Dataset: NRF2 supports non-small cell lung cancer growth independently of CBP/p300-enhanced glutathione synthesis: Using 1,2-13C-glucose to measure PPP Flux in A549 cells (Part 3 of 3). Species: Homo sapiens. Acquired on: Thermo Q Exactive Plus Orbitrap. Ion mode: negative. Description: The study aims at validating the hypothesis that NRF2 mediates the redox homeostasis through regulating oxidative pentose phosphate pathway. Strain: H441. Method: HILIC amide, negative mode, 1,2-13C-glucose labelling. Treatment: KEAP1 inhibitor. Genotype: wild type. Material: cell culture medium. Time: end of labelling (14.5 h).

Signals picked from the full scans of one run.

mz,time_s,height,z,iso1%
330.032,233,5.2e5,1,18
398.124,233,3.6e5,-,-
161.045,233,3.1e5,-,-
302.055,233,2.1e5,-,-
327.086,233,1.9e5,-,-
369.097,233,1.5e5,-,-
136.891,233,9.1e4,-,-
402.085,233,8.4e4,-,-
402.100,233,8.1e4,-,-
189.040,233,7.2e4,-,-
248.986,233,2.1e5,-,-
130.991,233,2.0e5,-,-
328.071,233,1.6e5,-,-
246.029,233,9.2e4,-,-
310.036,233,1.2e6,1,22
131.034,233,6.1e5,1,7
348.042,233,3.3e5,-,-
425.124,233,2.7e5,1,18
250.981,233,1.6e5,-,-
241.050,233,1.4e5,-,-
181.034,233,9.5e4,-,-
252.978,233,7.6e4,-,-
203.056,233,7.5e4,-,-
154.938,233,7.4e4,-,-
234.958,233,7.2e4,-,-
272.883,233,8.2e5,-,-
247.990,233,1.9e5,-,-
248.847,233,1.8e5,-,-
159.029,233,1.6e5,-,-
66.008,233,1.1e5,-,-
179.047,233,1.0e5,-,-
266.046,233,9.4e4,-,-
314.930,234,3.1e5,-,-
192.911,234,2.6e5,-,-
170.042,234,1.8e5,-,-
354.086,234,1.3e5,-,-
380.159,234,9.6e4,-,-
125.899,234,1.5e5,-,-
161.913,234,7.2e4,-,-
217.038,234,1.6e5,-,-
175.060,234,9.9e4,-,-
165.021,234,8.6e4,-,-
94.029,234,7.9e4,-,-
435.084,235,2.8e5,1,30
401.078,235,1.5e5,-,-
82.040,235,8.1e4,-,-
117.927,235,1.2e6,-,-
208.032,235,2.3e5,-,-
121.040,235,1.9e5,-,-
154.050,235,7.2e4,-,-
155.007,235,7.2e4,-,-
118.926,235,2.9e5,-,-
186.037,235,9.7e4,-,-
137.026,235,9.5e4,-,-
381.009,235,2.7e5,-,-
303.013,235,8.0e4,-,-
130.050,236,1.2e5,-,-
116.970,236,8.9e4,-,-
223.038,236,9.7e5,-,-
103.002,236,6.7e5,-,-
116.933,236,2.6e5,-,-
62.003,236,2.2e5,-,-
141.070,236,1.9e5,-,-
60.031,236,1.6e5,-,-
249.102,236,1.6e5,-,-
211.170,236,8.2e4,-,-
116.923,236,8.0e4,-,-
134.864,236,7.3e4,-,-
333.562,236,1.7e5,-,-
201.043,236,1.4e5,-,-
179.047,236,9.2e4,-,-
95.980,236,8.9e4,-,-
174.040,236,7.5e4,-,-
122.023,237,7.5e4,-,-
357.062,237,7.0e4,-,-
140.962,237,1.9e5,-,-
61.001,237,7.8e4,-,-
138.970,237,3.6e5,-,-
449.063,237,1.1e5,-,-
127.000,237,1.3e6,-,-
118.926,238,3.4e5,-,-
117.928,238,1.2e6,1,11
116.933,238,2.7e5,-,-
119.946,238,1.3e5,-,-
125.899,238,2.7e5,-,-
101.980,238,7.1e4,-,-
141.071,239,1.8e5,-,-
366.548,239,1.2e5,-,-
373.083,239,1.1e5,-,-
236.702,239,9.2e4,-,-
147.029,239,9.0e4,-,-
116.923,239,7.5e4,-,-
127.000,239,1.1e6,-,-
96.975,239,7.2e5,-,-
118.926,239,3.1e5,-,-
420.092,239,2.3e5,1,23
456.996,239,1.2e5,-,-
327.063,240,9.6e5,1,17
365.055,240,2.2e5,-,-
61.019,240,1.8e5,-,-
137.026,240,8.3e4,-,-
222.968,240,7.0e4,-,-
112.039,240,1.2e5,-,-
160.024,240,9.8e4,-,-
154.946,240,7.5e5,-,-
98.023,240,2.6e5,-,-
141.010,240,1.8e5,-,-
274.880,240,9.8e4,-,-
165.021,240,8.9e4,-,-
116.923,240,7.7e4,-,-
117.927,241,1.3e6,-,-
196.902,241,1.9e5,-,-
125.899,241,1.9e5,-,-
116.971,241,1.0e5,-,-
248.990,241,8.9e4,-,-
98.971,241,3.8e5,-,-
217.011,241,1.7e5,-,-
216.992,241,9.4e4,-,-
309.052,241,7.2e4,-,-
156.997,241,5.7e5,-,-
365.389,241,1.2e5,-,-
545.015,241,7.6e4,-,-
127.000,241,1.1e6,-,-
174.954,241,4.1e5,-,-
116.933,241,2.9e5,-,-
339.327,241,8.5e4,-,-
217.108,241,8.0e4,-,-
125.899,242,2.5e5,-,-
141.071,242,1.7e5,-,-
425.070,242,1.0e5,-,-
155.008,242,7.5e4,-,-
248.986,243,2.0e5,-,-
417.575,243,1.9e5,-,-
115.920,243,1.7e5,-,-
277.713,243,1.0e5,3,54
74.023,243,1.6e5,-,-
116.887,243,8.9e4,-,-
118.926,243,3.6e5,-,-
141.010,243,1.8e5,-,-
325.184,243,1.2e5,-,-
216.900,243,8.1e4,-,-
146.045,243,3.2e5,-,-
173.003,243,1.4e5,-,-
347.044,243,8.1e4,-,-
463.013,244,1.6e5,-,-
209.934,244,9.8e4,-,-
154.994,244,8.9e4,-,-
127.000,244,1.0e6,-,-
99.924,244,1.7e5,-,-
148.906,244,8.8e4,-,-
342.567,245,4.2e5,2,42
116.933,245,3.3e5,-,-
350.861,245,1.3e5,-,-
116.923,245,7.4e4,-,-
273.883,245,2.1e5,-,-
134.864,245,7.4e4,-,-
155.946,245,8.9e4,-,-
127.000,245,1.1e6,-,-
61.019,245,1.9e5,-,-
370.402,245,8.4e4,-,-
122.023,245,7.9e4,-,-
352.058,245,7.7e4,-,-
60.019,246,2.5e5,-,-
60.031,246,1.7e5,-,-
141.071,246,1.6e5,-,-
424.091,246,7.1e4,-,-
371.570,246,1.0e5,-,-
248.986,247,1.8e5,-,-
60.001,247,1.7e5,-,-
61.019,247,1.6e5,-,-
116.971,247,8.1e4,-,-
191.921,247,7.9e4,-,-
234.921,247,7.3e4,-,-
72.992,247,2.0e5,-,-
221.030,247,1.8e5,-,-
151.062,247,1.5e5,-,-
125.899,247,2.4e5,-,-
60.019,247,2.3e5,-,-
234.976,247,1.2e5,-,-
116.933,247,3.3e5,-,-
60.031,247,1.7e5,-,-
118.050,247,1.5e5,-,-
230.039,247,1.1e5,-,-
61.032,247,7.2e4,-,-
195.050,248,1.0e5,-,-
60.019,248,2.6e5,-,-
375.027,248,1.7e5,2,61
61.001,248,7.1e4,-,-
145.061,248,1.1e6,-,-
142.974,248,6.0e5,-,-
61.971,248,1.7e5,-,-
140.962,248,1.6e5,-,-
196.994,249,1.1e6,1,4
162.939,249,7.4e5,-,-
314.980,249,4.0e5,1,11
127.050,249,1.7e5,-,-
60.001,249,1.7e5,-,-
423.589,249,1.3e5,-,-
101.980,249,1.1e5,-,-
159.964,249,9.0e4,-,-
227.065,249,8.5e4,-,-
254.968,249,7.5e4,-,-
127.000,249,9.3e5,-,-
121.040,249,1.5e5,-,-
320.997,249,9.3e4,-,-
412.957,249,7.5e4,-,-
248.990,249,7.1e4,-,-
141.010,249,1.6e5,-,-
238.994,249,1.6e5,-,-
396.983,249,1.1e5,-,-
197.993,250,1.3e5,-,-
402.578,250,1.2e5,-,-
169.072,250,9.9e4,-,-
222.366,250,7.9e4,-,-
178.983,250,7.0e4,-,-
237.030,250,3.7e5,3,52
409.591,250,9.6e4,-,-
122.023,250,7.8e4,-,-
334.556,250,7.8e4,-,-
60.031,251,1.8e5,-,-
248.986,251,1.8e5,-,-
104.034,251,9.0e4,-,-
367.040,251,1.8e5,2,57
141.070,251,1.7e5,-,-
141.010,251,1.7e5,-,-
249.101,251,1.5e5,-,-
155.007,251,8.2e4,-,-
125.899,251,2.4e5,-,-
130.991,251,2.2e5,-,-
456.996,251,8.1e4,-,-
155.063,251,7.5e4,-,-
357.553,252,7.5e4,-,-
165.021,252,7.3e4,-,-
410.575,252,1.0e5,-,-
248.843,252,9.4e4,-,-
463.012,252,7.7e4,-,-
88.003,252,7.5e4,-,-
327.850,252,8.4e4,-,-
185.081,252,7.3e4,-,-
215.032,253,4.2e5,-,-
328.067,253,1.8e5,-,-
217.029,253,1.3e5,-,-
242.052,253,2.3e5,-,-
328.239,253,1.5e5,-,-
327.859,253,9.7e4,-,-
222.062,253,7.9e4,-,-
248.986,253,1.7e5,-,-
278.981,253,1.2e5,-,-
95.980,253,9.6e4,-,-
313.931,254,6.9e5,-,-
127.896,254,1.4e5,-,-
355.978,254,1.2e5,-,-
315.928,254,1.1e5,-,-
325.311,254,8.9e4,-,-
314.930,254,3.0e5,-,-
61.971,254,2.2e5,-,-
140.962,254,1.5e5,-,-
248.848,254,1.5e5,-,-
410.050,254,1.1e5,-,-
279.000,254,7.4e4,-,-
116.933,254,3.4e5,-,-
330.032,254,3.3e5,-,-
125.899,254,3.0e5,-,-
141.523,254,2.9e5,-,-
350.028,254,9.5e4,-,-
132.029,254,8.3e4,-,-
176.843,254,7.9e4,-,-
116.024,254,1.4e5,-,-
220.971,254,7.0e4,-,-
162.893,255,6.1e5,-,-
98.955,255,5.2e5,-,-
159.893,255,3.7e5,-,-
158.892,255,2.8e5,-,-
131.045,255,1.7e5,-,-
342.052,255,1.2e5,-,-
241.870,255,8.2e4,-,-
154.938,255,7.9e4,-,-
240.871,255,1.3e6,-,-
238.870,255,9.0e5,-,-
163.519,255,6.9e5,2,26
242.873,255,5.3e5,-,-
239.871,255,4.9e5,-,-
370.730,255,3.0e5,-,-
173.003,255,2.0e5,-,-
203.056,255,1.3e5,-,-
315.849,255,1.2e5,-,-
187.024,255,1.1e5,-,-
290.894,255,8.0e4,-,-
119.528,255,7.2e4,-,-
356.551,255,1.1e6,2,31
234.872,255,8.2e5,-,-
123.901,255,7.2e5,-,-
192.911,255,7.0e5,-,-
213.482,255,5.7e5,2,28
240.067,255,5.7e5,1,21
236.870,255,5.2e5,-,-
254.949,255,4.1e5,-,-
160.892,255,3.8e5,-,-
136.891,255,2.6e5,-,-
337.796,255,2.5e5,-,-
99.924,255,2.1e5,-,-
137.939,255,2.0e5,-,-
82.012,255,2.0e5,-,-
336.796,255,1.9e5,-,-
276.931,255,1.9e5,-,-
334.054,255,1.9e5,2,47
373.065,255,1.6e5,-,-
317.030,255,1.4e5,-,-
409.076,255,1.4e5,-,-
288.966,255,1.3e5,-,-
401.078,255,1.3e5,-,-
238.950,255,1.2e5,-,-
98.963,255,1.2e5,-,-
218.942,255,1.1e5,-,-
124.990,255,9.9e4,-,-
297.153,255,8.9e4,-,-
133.013,255,8.9e4,-,-
502.012,255,8.7e4,-,-
135.894,255,8.2e4,-,-
324.914,255,8.0e4,-,-
450.047,255,7.1e4,-,-
419.089,255,1.2e6,1,22
311.020,255,1.2e6,1,20
175.024,255,9.6e5,-,-
237.871,255,9.3e5,-,-
134.894,255,9.1e5,-,-
121.028,255,9.0e5,1,10
427.972,255,8.8e5,1,20
196.902,255,6.3e5,-,-
135.944,255,5.3e5,-,-
112.954,255,5.2e5,-,-
273.883,255,5.1e5,-,-
95.951,255,5.1e5,-,-
174.937,255,4.0e5,-,-
340.796,255,3.9e5,-,-
178.962,255,3.3e5,-,-
125.899,255,2.8e5,-,-
406.024,255,2.7e5,-,-
338.795,255,2.6e5,-,-
115.002,255,2.3e5,-,-
556.599,255,2.3e5,2,78
171.029,255,2.1e5,-,-
274.880,255,2.1e5,-,-
237.952,255,2.1e5,-,-
334.798,255,2.0e5,-,-
273.891,255,2.0e5,-,-
216.909,255,2.0e5,-,-
228.370,255,1.9e5,-,-
216.853,255,1.8e5,-,-
318.848,255,1.8e5,-,-
164.011,255,1.8e5,-,-
248.986,255,1.7e5,-,-
311.169,255,1.7e5,-,-
129.018,255,1.6e5,-,-
339.796,255,1.4e5,-,-
325.185,255,1.4e5,-,-
342.798,255,1.3e5,-,-
234.958,255,1.3e5,-,-
321.064,255,1.2e5,-,-
336.860,255,1.2e5,-,-
127.039,255,1.2e5,-,-
316.847,255,1.2e5,-,-
266.046,255,1.1e5,-,-
267.030,255,1.0e5,-,-
157.013,255,1.0e5,-,-
262.819,255,1.0e5,-,-
365.064,255,1.0e5,-,-
97.958,255,9.9e4,-,-
312.849,255,9.9e4,-,-
745.131,255,9.3e4,-,-
223.025,255,8.1e4,-,-
178.842,255,7.9e4,-,-
270.926,255,7.9e4,-,-
354.551,255,7.5e4,-,-
113.034,255,7.3e4,-,-
424.081,256,1.1e6,2,53
372.062,256,9.8e5,2,53
118.926,256,4.5e5,-,-
156.894,256,3.4e5,-,-
161.893,256,2.5e5,-,-
433.068,256,1.8e5,-,-
417.575,256,1.7e5,-,-
200.945,256,1.7e5,-,-
271.046,256,1.2e5,-,-
210.900,256,1.1e5,-,-
173.008,256,1.0e5,-,-
373.083,256,1.0e5,-,-
246.936,256,9.2e4,-,-
281.983,256,8.5e4,-,-
314.848,256,8.2e4,-,-
267.233,256,7.2e4,-,-
145.086,256,7.2e4,-,-
343.059,256,1.1e6,2,42
208.934,256,9.7e5,-,-
114.933,256,8.4e5,-,-
210.931,256,3.2e5,-,-
371.065,256,3.1e5,3,52
350.861,256,3.0e5,1,32
282.385,256,2.3e5,3,43
161.913,256,1.5e5,-,-
